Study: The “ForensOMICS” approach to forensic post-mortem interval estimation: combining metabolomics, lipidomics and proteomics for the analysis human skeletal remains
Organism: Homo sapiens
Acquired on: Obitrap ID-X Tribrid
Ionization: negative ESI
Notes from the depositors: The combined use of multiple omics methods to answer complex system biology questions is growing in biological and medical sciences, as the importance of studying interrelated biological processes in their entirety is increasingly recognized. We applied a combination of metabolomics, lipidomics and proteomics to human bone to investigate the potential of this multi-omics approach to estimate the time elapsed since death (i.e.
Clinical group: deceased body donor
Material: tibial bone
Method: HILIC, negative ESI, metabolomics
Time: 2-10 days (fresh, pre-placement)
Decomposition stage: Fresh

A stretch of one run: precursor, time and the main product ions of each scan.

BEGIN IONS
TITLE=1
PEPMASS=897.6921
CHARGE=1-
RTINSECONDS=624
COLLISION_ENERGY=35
101.0543 190
106.0736 235
158.0528 272
264.0407 371
313.9745 362
417.0023 356
464.2912 386
513.0311 384
531.1599 399
534.3755 450
542.8665 386
648.2433 455
671.4106 417
851.5733 999
END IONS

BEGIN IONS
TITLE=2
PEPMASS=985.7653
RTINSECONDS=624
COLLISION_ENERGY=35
124.0761 629
194.8759 664
201.2121 695
244.2957 732
252.8741 796
255.1322 779
338.0398 750
483.5647 895
514.0561 777
785.4332 982
892.7476 897
939.6404 999
END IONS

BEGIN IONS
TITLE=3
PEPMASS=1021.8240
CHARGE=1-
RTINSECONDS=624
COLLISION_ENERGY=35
139.1231 582
140.8357 594
147.1389 664
187.7797 653
315.1434 784
319.3180 867
647.5486 790
700.6833 999
824.5247 855
901.9816 876
END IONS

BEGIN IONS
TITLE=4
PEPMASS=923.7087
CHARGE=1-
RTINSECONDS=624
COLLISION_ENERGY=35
127.9737 208
148.0583 282
281.2464 334
321.0395 297
372.6899 307
446.4405 322
480.5580 343
613.9183 357
743.6080 445
744.6042 485
745.6050 876
833.0591 362
871.3313 339
877.7011 999
END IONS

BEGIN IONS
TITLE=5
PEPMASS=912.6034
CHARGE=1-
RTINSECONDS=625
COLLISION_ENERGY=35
342.7787 35
745.5062 36
759.5228 42
776.5486 204
866.5974 999
889.4077 33
END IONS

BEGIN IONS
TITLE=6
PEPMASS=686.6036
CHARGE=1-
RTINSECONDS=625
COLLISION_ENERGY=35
121.0724 123
125.1326 140
135.8652 146
142.9381 131
256.7144 153
287.7982 155
297.0440 135
374.6802 140
375.2368 219
394.6682 156
480.2940 273
507.3162 163
508.3242 999
640.4202 685
END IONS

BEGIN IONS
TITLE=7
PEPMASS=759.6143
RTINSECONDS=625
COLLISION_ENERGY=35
105.9561 159
112.9848 354
122.9133 238
129.0140 183
147.9797 212
218.7671 229
321.7659 337
336.7715 242
461.1479 248
627.5189 999
691.9048 257
713.6756 325
END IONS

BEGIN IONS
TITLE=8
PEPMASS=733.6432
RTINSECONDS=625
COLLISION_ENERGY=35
84.0085 69
100.9829 55
114.1022 50
136.8616 70
215.8621 79
274.2246 82
327.9828 88
457.0660 108
463.9698 99
507.9608 96
627.5184 989
669.5646 130
687.4301 229
687.5756 999
728.1647 80
END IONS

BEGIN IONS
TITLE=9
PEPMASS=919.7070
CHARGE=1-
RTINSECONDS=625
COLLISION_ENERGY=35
741.6047 201
742.6072 999
874.7032 440
END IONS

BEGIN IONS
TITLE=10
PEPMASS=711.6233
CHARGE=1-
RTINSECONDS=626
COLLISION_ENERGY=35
93.8478 109
137.6497 99
173.4023 999
173.4118 371
181.8121 110
332.4244 99
384.7987 135
666.6862 111
END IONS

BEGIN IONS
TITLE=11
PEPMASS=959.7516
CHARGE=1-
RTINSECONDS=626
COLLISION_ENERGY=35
100.9731 67
134.8485 109
144.0292 95
180.0795 99
191.1572 109
247.0475 105
253.9644 132
270.9763 114
281.2469 999
293.2107 349
448.8362 116
822.5867 174
END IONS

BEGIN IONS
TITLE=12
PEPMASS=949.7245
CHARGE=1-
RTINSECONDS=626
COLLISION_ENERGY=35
123.8412 534
139.9692 663
218.7568 755
248.9352 695
281.2468 921
545.6844 999
647.6378 793
709.2495 892
753.4365 844
817.1763 846
939.8483 898
END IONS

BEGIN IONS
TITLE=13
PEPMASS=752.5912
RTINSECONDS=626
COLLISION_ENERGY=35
102.9561 999
114.0106 251
115.0547 334
119.1537 245
236.8841 345
314.7845 419
380.2653 423
399.9219 456
413.4423 514
467.9690 442
648.3094 390
706.4993 860
END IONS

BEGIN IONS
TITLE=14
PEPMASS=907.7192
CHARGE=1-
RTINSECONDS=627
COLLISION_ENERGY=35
151.0075 648
181.9510 741
195.9387 726
325.9970 819
820.5893 835
862.6268 999
881.1428 958
END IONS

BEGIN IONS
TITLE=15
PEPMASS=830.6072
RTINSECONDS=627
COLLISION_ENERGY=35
88.0553 111
88.9622 129
95.0001 122
112.9848 999
295.0064 258
365.9182 251
401.3541 263
460.1033 260
END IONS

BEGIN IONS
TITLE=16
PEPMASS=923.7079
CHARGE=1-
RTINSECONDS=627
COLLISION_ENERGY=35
94.9340 143
113.0835 188
114.1145 165
197.7733 274
255.2316 373
500.2025 344
681.6904 302
743.6075 798
745.6080 999
794.3313 328
877.7023 486
END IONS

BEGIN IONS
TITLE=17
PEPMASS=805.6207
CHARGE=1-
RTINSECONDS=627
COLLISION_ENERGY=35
100.9329 501
115.9200 267
158.8613 31
158.9745 538
183.1683 39
204.8544 33
229.2248 32
288.7092 42
360.7899 46
469.2730 41
487.5549 43
612.5092 46
624.5646 44
627.5226 48
628.5204 449
629.5206 502
630.5216 999
708.8093 44
744.6100 52
756.0449 39
762.6169 857
766.0205 41
796.4860 43
END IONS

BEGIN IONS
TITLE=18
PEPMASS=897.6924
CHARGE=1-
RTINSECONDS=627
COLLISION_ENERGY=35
100.9346 129
158.8218 172
235.2092 187
428.2133 229
807.9136 197
851.5757 999
END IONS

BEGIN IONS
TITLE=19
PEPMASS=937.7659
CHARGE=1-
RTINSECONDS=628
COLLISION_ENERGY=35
126.1226 34
131.9174 30
217.2223 35
237.1675 37
339.8922 39
759.5234 107
845.0792 45
891.6199 999
END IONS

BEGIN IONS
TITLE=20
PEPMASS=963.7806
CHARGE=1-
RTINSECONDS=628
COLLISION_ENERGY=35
217.2315 858
239.2232 851
402.2533 897
449.6966 902
467.9369 834
515.2902 999
578.3406 905
599.1218 866
613.9389 967
662.0869 924
END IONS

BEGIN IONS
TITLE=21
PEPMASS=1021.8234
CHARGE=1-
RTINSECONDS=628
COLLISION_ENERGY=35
105.1393 561
164.0745 777
244.0516 919
339.6949 924
463.7544 973
878.8322 999
END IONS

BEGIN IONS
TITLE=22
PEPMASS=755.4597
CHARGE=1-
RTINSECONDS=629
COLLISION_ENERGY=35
144.9475 53
152.8327 70
181.0252 65
224.0853 73
244.1723 75
272.8745 64
288.0908 71
395.3704 75
451.6976 82
577.3582 922
604.1525 68
619.4044 413
626.8032 79
709.4542 999
END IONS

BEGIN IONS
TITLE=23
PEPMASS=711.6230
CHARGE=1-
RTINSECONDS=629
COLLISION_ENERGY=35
173.7904 799
204.0862 840
286.2468 892
452.3749 783
665.4512 999
END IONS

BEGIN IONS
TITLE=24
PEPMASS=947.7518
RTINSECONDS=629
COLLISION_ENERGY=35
112.0252 496
112.0423 508
122.9435 532
397.8572 839
404.4548 872
462.1266 999
479.8047 860
713.8447 982
769.6364 985
837.7122 889
END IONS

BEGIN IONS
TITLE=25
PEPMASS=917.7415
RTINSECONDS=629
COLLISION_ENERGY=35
106.9710 486
117.1474 604
120.0384 678
252.1761 798
253.8807 809
299.0521 834
578.0125 923
650.5970 999
739.5883 947
END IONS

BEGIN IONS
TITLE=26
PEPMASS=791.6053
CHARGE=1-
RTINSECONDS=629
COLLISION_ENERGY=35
109.0424 32
116.1581 34
185.2053 50
314.2628 59
328.1970 62
397.6762 55
485.7209 61
528.2737 55
627.5182 345
655.5494 999
745.4003 158
745.5991 648
END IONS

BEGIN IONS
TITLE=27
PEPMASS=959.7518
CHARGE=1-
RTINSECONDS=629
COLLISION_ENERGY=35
121.8457 123
187.0994 164
199.1230 180
269.9026 189
281.2469 999
293.2105 392
293.8812 176
352.0009 224
393.4223 189
495.2769 204
528.2338 219
554.4510 200
605.8823 211
END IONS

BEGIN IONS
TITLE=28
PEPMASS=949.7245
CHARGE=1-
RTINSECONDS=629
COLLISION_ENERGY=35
120.0461 628
120.9453 489
129.8640 526
130.0087 556
131.9105 581
210.8298 766
232.0505 796
409.7735 791
547.3546 794
577.6026 830
910.0230 823
911.8586 999
929.3803 989
END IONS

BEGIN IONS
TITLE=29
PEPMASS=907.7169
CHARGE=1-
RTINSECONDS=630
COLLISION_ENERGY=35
93.9374 492
95.9289 472
98.0741 388
114.0243 484
120.0510 543
201.8944 693
263.0533 729
377.0334 772
390.0207 810
395.7935 999
476.9137 935
582.1177 883
END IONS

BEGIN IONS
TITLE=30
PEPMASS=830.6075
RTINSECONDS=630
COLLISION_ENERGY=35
110.0504 319
110.8840 332
112.9850 999
149.1942 412
186.1191 497
220.1413 619
307.7198 599
338.2383 586
389.1375 503
399.0751 545
503.9748 583
614.9479 523
END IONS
